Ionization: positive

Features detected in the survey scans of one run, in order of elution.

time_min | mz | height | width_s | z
11.74 | 571.425 | 6.1e0 | 3 | -
11.75 | 113.967 | 4.6e1 | 33 | -
11.75 | 111.984 | 1.1e1 | 3 | -
11.76 | 115.971 | 2.0e1 | 6 | -
11.76 | 165.986 | 1.4e1 | 11 | -
11.77 | 184.986 | 3.0e1 | 10 | -
11.78 | 115.964 | 2.8e1 | 4 | -
11.79 | 241.873 | 1.9e1 | 8 | -
11.79 | 138.981 | 1.0e1 | 3 | -
11.80 | 522.247 | 4.2e1 | 8 | -
11.80 | 117.960 | 1.1e1 | 6 | -
11.80 | 112.520 | 1.7e1 | 13 | -
11.81 | 145.956 | 1.9e1 | 3 | -
11.82 | 143.963 | 2.6e1 | 8 | -
11.83 | 113.024 | 1.5e1 | 5 | -
11.84 | 139.990 | 4.8e1 | 35 | -
11.84 | 101.011 | 8.1e0 | 2 | -
11.84 | 102.016 | 6.1e0 | 5 | -
11.85 | 109.020 | 6.1e0 | 4 | -
11.86 | 141.961 | 3.1e1 | 4 | -
11.86 | 158.001 | 2.4e1 | 8 | -
11.86 | 100.959 | 6.1e0 | 3 | -
11.86 | 497.307 | 1.7e1 | 4 | -
11.86 | 223.981 | 9.1e0 | 6 | -
11.87 | 158.962 | 5.6e1 | 39 | -
11.87 | 101.073 | 1.1e1 | 4 | -
11.88 | 184.979 | 3.4e1 | 7 | -
11.89 | 114.018 | 8.2e0 | 4 | -
11.90 | 489.230 | 3.4e1 | 6 | -
11.90 | 113.018 | 2.2e1 | 20 | -
11.90 | 101.509 | 8.9e0 | 4 | -
11.90 | 171.987 | 6.4e0 | 4 | -
11.90 | 144.982 | 6.1e0 | 3 | -
11.91 | 158.004 | 2.2e1 | 6 | -
11.91 | 149.949 | 7.1e0 | 3 | -
11.91 | 507.240 | 2.3e1 | 4 | -
11.91 | 156.981 | 1.0e1 | 5 | -
11.94 | 140.998 | 2.2e1 | 15 | -
11.95 | 143.963 | 3.2e1 | 7 | -
11.95 | 261.205 | 1.2e1 | 5 | -
